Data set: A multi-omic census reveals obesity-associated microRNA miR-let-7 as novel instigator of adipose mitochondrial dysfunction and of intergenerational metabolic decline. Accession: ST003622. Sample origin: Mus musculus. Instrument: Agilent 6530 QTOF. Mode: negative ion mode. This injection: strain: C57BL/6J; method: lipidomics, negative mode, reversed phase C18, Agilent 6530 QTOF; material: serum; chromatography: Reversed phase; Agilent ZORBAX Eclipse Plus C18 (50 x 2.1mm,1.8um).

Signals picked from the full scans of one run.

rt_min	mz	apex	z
13.28	1080.984	1.6e3	-
13.28	146.973	1.3e3	-
13.28	292.199	1.2e3	-
13.28	594.973	1.1e3	-
13.28	375.175	1.4e3	-
13.29	874.027	1.4e3	-
13.29	531.014	1.4e3	-
13.29	793.017	1.3e3	-
13.30	197.963	1.6e3	-
13.30	309.174	1.5e3	-
13.30	702.031	1.2e3	-
13.30	384.175	1.2e3	-
13.30	353.212	1.0e3	-
13.32	611.002	2.4e3	1
13.32	270.092	1.2e3	-
13.32	241.091	1.1e3	-
13.32	1031.003	1.1e3	-
13.33	325.184	1.4e3	-
13.33	415.305	1.3e3	-
13.33	963.023	1.2e3	-
13.33	609.996	1.2e3	-
13.34	487.309	1.7e3	-
13.34	382.134	1.6e3	-
13.34	650.993	1.4e3	-
13.34	203.102	1.3e3	-
13.35	212.098	1.4e3	-
13.35	181.057	1.1e3	-
13.35	467.008	1.1e3	-
13.36	139.005	1.5e3	-
13.36	478.990	1.3e3	-
13.36	939.009	1.1e3	-
13.37	958.991	1.3e3	-
13.37	363.137	1.1e3	-
13.37	859.009	1.0e3	-
13.38	422.132	1.4e3	-
13.38	656.885	1.2e3	-
13.38	551.216	2.1e3	-
13.38	203.032	1.8e3	-
13.38	341.104	1.7e3	-
13.38	1116.977	1.0e3	-
13.39	962.044	1.3e3	-
13.39	327.110	1.2e3	-
13.39	353.208	1.1e3	-
13.40	169.060	1.4e3	-
13.40	270.089	1.2e3	-
13.41	225.022	2.2e3	-
13.41	527.992	1.3e3	-
13.42	101.019	1.8e3	-
13.42	385.002	1.4e3	-
13.42	958.977	1.1e3	-
13.42	994.969	1.1e3	-
13.42	745.026	1.6e3	-
13.42	301.008	1.5e3	-
13.42	233.030	1.4e3	-
13.43	363.248	1.2e3	-
13.43	212.102	1.1e3	-
13.44	225.997	2.0e3	-
13.44	921.030	1.6e3	-
13.44	172.030	1.1e3	-
13.45	947.016	1.2e3	-
13.45	169.064	1.1e3	-
13.46	469.201	2.9e3	-
13.46	456.026	1.1e3	-
13.46	370.015	1.1e3	-
13.47	520.967	1.9e3	-
13.47	636.020	1.9e3	-
13.47	221.002	1.2e3	-
13.47	793.011	1.2e3	-
13.47	423.119	1.2e3	-
13.47	581.393	1.2e3	-
13.47	383.010	1.1e3	-
13.47	1079.014	1.1e3	-
13.48	365.028	2.7e3	-
13.48	467.304	2.5e3	-
13.48	253.031	2.2e3	-
13.48	486.988	1.4e3	-
13.48	1183.005	1.1e3	-
13.48	465.017	1.1e3	-
13.49	1094.982	1.2e3	-
13.49	170.007	1.2e3	-
13.49	198.042	1.2e3	-
13.49	547.020	1.2e3	-
13.50	422.131	1.6e3	-
13.50	356.965	1.4e3	-
13.50	353.207	1.2e3	-
13.50	888.998	1.2e3	-
13.52	1060.996	1.2e3	-
13.52	225.996	2.3e3	-
13.52	373.202	1.4e3	-
13.52	445.988	1.3e3	-
13.52	212.098	1.3e3	-
13.52	542.969	1.1e3	-
13.53	529.005	2.4e3	-
13.53	463.190	1.1e3	-
13.54	775.014	1.6e3	-
13.54	538.021	1.2e3	-
13.54	514.324	1.1e3	-
13.55	198.978	2.4e3	-
13.55	285.034	1.1e3	-
13.56	159.077	2.7e3	-
13.56	98.940	1.8e3	-
13.56	613.016	1.6e3	-
13.56	947.027	1.3e3	-
13.56	1340.991	1.3e3	-
13.56	195.083	1.2e3	-
13.57	594.976	1.1e3	-
13.57	327.116	1.3e3	-
13.58	1031.009	1.2e3	-
13.58	423.127	1.1e3	-
13.59	531.467	2.0e3	-
13.59	456.997	1.6e3	-
13.59	777.020	1.5e3	-
13.59	642.992	1.3e3	-
13.59	359.187	1.2e3	-
13.59	367.028	1.1e3	-
13.60	142.114	1.3e3	-
13.60	1207.039	1.2e3	-
13.60	203.104	1.2e3	-
13.61	520.959	2.0e3	-
13.61	384.177	1.3e3	-
13.61	286.184	1.3e3	-
13.61	325.183	1.2e3	-
13.61	239.002	1.2e3	-
13.61	212.097	1.1e3	-
13.61	221.004	1.1e3	-
13.62	422.128	1.4e3	-
13.62	169.062	1.2e3	-
13.62	100.997	2.4e3	-
13.62	139.006	1.3e3	-
13.63	663.038	1.9e3	-
13.63	568.994	1.3e3	-
13.64	179.059	1.6e3	-
13.64	94.983	1.1e3	-
13.65	101.018	2.1e3	-
13.65	356.967	1.3e3	-
13.65	353.211	1.3e3	-
13.65	1079.016	1.0e3	-
13.65	1183.001	1.0e3	-
13.66	792.866	1.5e3	-
13.66	859.017	1.2e3	-
13.66	1201.023	1.2e3	-
13.66	620.029	1.1e3	-
13.67	447.017	2.9e3	-
13.67	253.031	1.8e3	-
13.67	520.906	1.5e3	-
13.67	202.030	1.2e3	-
13.67	547.014	1.2e3	-
13.67	303.002	1.1e3	-
13.67	773.999	1.1e3	-
13.67	358.995	2.6e3	-
13.67	520.964	1.9e3	-
13.67	233.030	1.3e3	-
13.67	650.989	1.1e3	-
13.67	702.025	1.1e3	-
13.67	370.009	1.1e3	-
13.68	551.215	2.5e3	-
13.68	353.206	1.6e3	-
13.68	465.016	1.4e3	-
13.68	299.147	1.1e3	-
13.69	240.979	2.8e3	-
13.69	212.100	1.5e3	-
13.69	793.008	1.1e3	-
13.69	394.979	1.0e3	-
13.71	159.076	2.9e3	-
13.71	155.029	1.8e3	-
13.71	139.012	1.3e3	-
13.71	676.986	1.1e3	-
13.71	1176.994	1.0e3	-
13.71	527.989	1.2e3	-
13.71	375.000	1.1e3	-
13.72	776.612	1.1e3	-
13.73	301.009	1.4e3	-
13.73	269.242	1.1e3	-
13.73	200.973	1.1e3	-
13.74	359.187	1.3e3	-
13.75	464.136	1.6e3	-
13.75	857.006	1.5e3	-
13.75	422.992	1.3e3	-
13.75	161.043	1.2e3	-
13.75	179.058	1.1e3	-
13.75	367.025	1.1e3	-
13.75	435.164	1.1e3	-
13.76	113.072	3.0e3	-
13.76	930.987	1.4e3	-
13.76	373.201	1.4e3	-
13.76	221.000	1.2e3	-
13.76	385.001	1.1e3	-
13.77	233.028	1.2e3	-
13.78	101.000	2.7e3	-
13.78	423.119	1.4e3	-
13.78	179.061	1.3e3	-
13.78	226.981	1.1e3	-
13.79	775.007	2.0e3	-
13.79	227.202	1.3e3	-
13.79	363.985	1.2e3	-
13.79	327.112	1.2e3	-
13.80	611.003	2.5e3	-
13.80	209.005	1.8e3	-
13.80	1029.021	1.0e3	-
13.81	139.009	1.5e3	-
13.81	239.002	1.3e3	-
13.81	547.023	1.1e3	-
13.81	138.022	1.1e3	-
13.81	203.032	2.2e3	-
13.81	289.022	1.5e3	-
13.81	169.060	1.5e3	-
13.82	271.088	1.8e3	-
13.82	1080.984	1.2e3	1
13.82	117.054	1.1e3	-
13.83	456.998	1.5e3	-
13.83	857.006	1.4e3	-
13.83	538.027	1.2e3	-
13.83	581.393	1.2e3	-
13.83	827.033	1.1e3	-
13.83	1061.002	1.1e3	-
13.83	1079.004	1.1e3	-
13.84	1079.019	1.2e3	-
13.85	265.148	2.0e3	-
13.86	423.123	1.2e3	-
13.86	404.990	1.1e3	-
13.87	486.990	1.3e3	-
13.87	1045.024	1.1e3	-
13.88	463.185	1.1e3	-
13.89	299.140	1.3e3	-
13.89	774.000	1.2e3	-
13.89	374.999	1.1e3	-
13.90	478.990	1.1e3	-
13.91	322.987	1.1e3	-
13.91	101.018	1.7e3	-
13.91	209.004	1.6e3	-
13.91	422.134	1.5e3	-
13.91	128.035	1.1e3	-
13.92	423.118	1.3e3	-
13.92	800.020	1.3e3	-
13.92	181.070	1.2e3	-
13.92	624.973	1.2e3	-
13.92	594.981	1.1e3	-
13.92	99.006	1.1e3	-
13.93	551.217	2.8e3	-
13.93	159.076	2.8e3	-
13.93	676.989	1.2e3	-
13.93	1061.002	1.1e3	-
13.94	241.094	1.6e3	-
13.94	150.999	1.4e3	-
13.94	270.091	1.3e3	-
13.94	875.016	1.1e3	-
13.95	365.029	2.8e3	-
13.95	337.233	1.4e3	-
13.95	527.993	1.3e3	-
13.95	181.067	1.2e3	-
13.95	170.009	1.1e3	-
13.96	98.942	1.4e3	-
13.96	309.173	1.3e3	-
13.96	325.185	1.1e3	-
13.96	949.020	1.1e3	-
13.96	202.034	1.1e3	-
13.96	1340.993	1.2e3	-
13.96	353.207	1.2e3	-
13.96	1080.994	1.1e3	-
13.96	1648.990	1.0e3	-
13.98	358.997	2.3e3	-
13.98	198.043	1.2e3	-
13.98	498.022	1.1e3	-
13.98	383.015	1.1e3	-
13.99	253.032	2.0e3	-
13.99	449.025	1.4e3	-
14.00	1101.007	1.4e3	-
14.00	875.013	1.1e3	-
14.00	1031.014	1.1e3	-
14.00	183.077	1.1e3	-
14.00	415.306	1.3e3	-
14.00	359.185	1.2e3	-
14.01	711.021	1.4e3	-
14.01	1080.986	1.3e3	-
14.01	367.027	1.2e3	-
14.01	303.003	1.2e3	-
14.01	160.057	1.1e3	-
14.02	308.000	2.1e3	-
14.02	203.030	1.6e3	-
14.02	327.110	1.1e3	-
14.03	225.026	2.1e3	-
14.03	286.184	1.2e3	-
14.03	1021.005	1.2e3	-
14.04	520.960	1.9e3	-
14.05	486.010	1.1e3	-
14.05	695.011	1.7e3	-
14.05	1003.032	1.5e3	-
14.05	385.001	1.3e3	-
14.05	382.131	1.2e3	-
14.06	520.906	2.1e3	-
14.06	221.000	1.3e3	-
14.07	827.033	1.1e3	-
14.08	636.014	2.3e3	-
14.08	289.022	1.4e3	-
14.09	523.000	2.3e3	-
14.09	947.025	1.7e3	-
14.09	241.091	1.2e3	-
14.09	758.029	1.1e3	-
14.09	195.085	1.1e3	-
14.09	467.008	1.0e3	-
14.10	100.998	2.2e3	-
14.10	949.010	1.3e3	-
14.10	170.009	1.2e3	-
14.10	1079.007	1.1e3	-
14.10	1081.002	1.1e3	-
14.11	363.251	1.4e3	-
14.11	422.991	1.3e3	-
14.11	549.010	1.1e3	-
14.12	963.032	1.4e3	-
14.12	1176.990	1.1e3	-
14.13	203.034	1.8e3	-
14.13	800.017	1.3e3	-
14.13	673.021	1.2e3	-
14.14	456.996	1.4e3	-
14.15	101.002	2.5e3	-
14.15	301.006	1.7e3	-
14.15	1040.034	1.3e3	-
14.15	384.934	1.2e3	-
14.15	1064.806	1.1e3	-
14.15	365.031	2.7e3	-
14.15	227.201	1.3e3	-
14.15	856.003	1.2e3	-
14.15	241.095	1.2e3	-
14.16	253.033	1.9e3	-
14.16	446.203	1.5e3	-
14.16	363.135	1.1e3	-
14.17	308.002	2.1e3	-
14.17	775.010	1.8e3	-
14.17	486.992	1.3e3	-
14.17	373.200	1.3e3	-
14.17	930.992	1.3e3	-
14.17	882.023	1.1e3	-
14.18	958.979	1.3e3	-
14.18	404.994	1.2e3	-
14.18	1021.001	1.1e3	-
14.19	303.000	1.3e3	-
14.19	179.061	1.1e3	-
14.19	1111.007	1.1e3	-
14.19	212.095	1.1e3	-
14.20	449.023	1.6e3	-
14.20	531.016	1.6e3	-
14.20	269.244	1.1e3	-
14.20	800.022	1.5e3	-
14.20	155.031	1.2e3	-
14.21	520.959	1.8e3	-
14.21	101.017	1.8e3	-
14.21	142.117	1.5e3	-
14.21	523.331	1.1e3	-
14.21	448.035	1.1e3	-
14.22	1029.027	1.3e3	-
14.22	939.006	1.3e3	-
14.22	270.090	1.3e3	-
14.23	217.122	1.5e3	-
14.23	363.985	1.1e3	-
14.24	422.128	1.7e3	-
14.24	363.140	1.3e3	-
14.24	827.022	1.1e3	-
14.24	815.003	1.1e3	-
14.24	195.086	1.0e3	-
14.24	529.004	2.7e3	-
14.24	225.995	2.2e3	-
14.24	745.037	2.0e3	-
14.24	356.967	1.5e3	-
14.24	370.009	1.3e3	-
14.25	155.028	1.6e3	-
14.25	1012.988	1.4e3	-
14.25	423.123	1.4e3	-
14.26	99.007	1.3e3	-
14.26	284.267	1.1e3	-
14.27	1079.017	1.3e3	-
14.27	202.068	1.2e3	-
14.27	367.025	1.1e3	-
14.27	322.988	1.1e3	-
14.28	253.036	1.7e3	-
14.28	117.055	1.0e3	-
14.29	947.021	1.5e3	-
14.29	527.993	1.3e3	-
14.29	827.035	1.2e3	-
14.29	374.999	1.1e3	-
14.30	939.011	1.2e3	-
14.30	198.041	1.2e3	-
14.31	449.028	1.3e3	-
14.31	286.182	1.2e3	-
14.31	200.971	1.2e3	-
14.31	359.183	1.2e3	-
14.31	363.136	1.1e3	-
14.32	155.027	1.7e3	-
14.32	179.060	1.3e3	-
14.34	239.002	1.2e3	-
14.34	1185.004	1.1e3	-
14.34	930.988	1.2e3	-
14.35	212.100	1.3e3	-
14.35	337.229	1.1e3	-
14.35	941.012	1.0e3	-
14.36	404.992	1.1e3	-
14.37	221.001	1.3e3	-
14.38	706.971	1.2e3	-
14.40	1045.022	1.1e3	-
14.40	568.007	1.1e3	-
14.41	520.906	1.4e3	-
14.41	448.029	1.1e3	-
14.42	179.058	1.3e3	-
14.43	463.189	1.2e3	-
14.44	1111.013	1.1e3	-
14.46	225.024	2.4e3	-
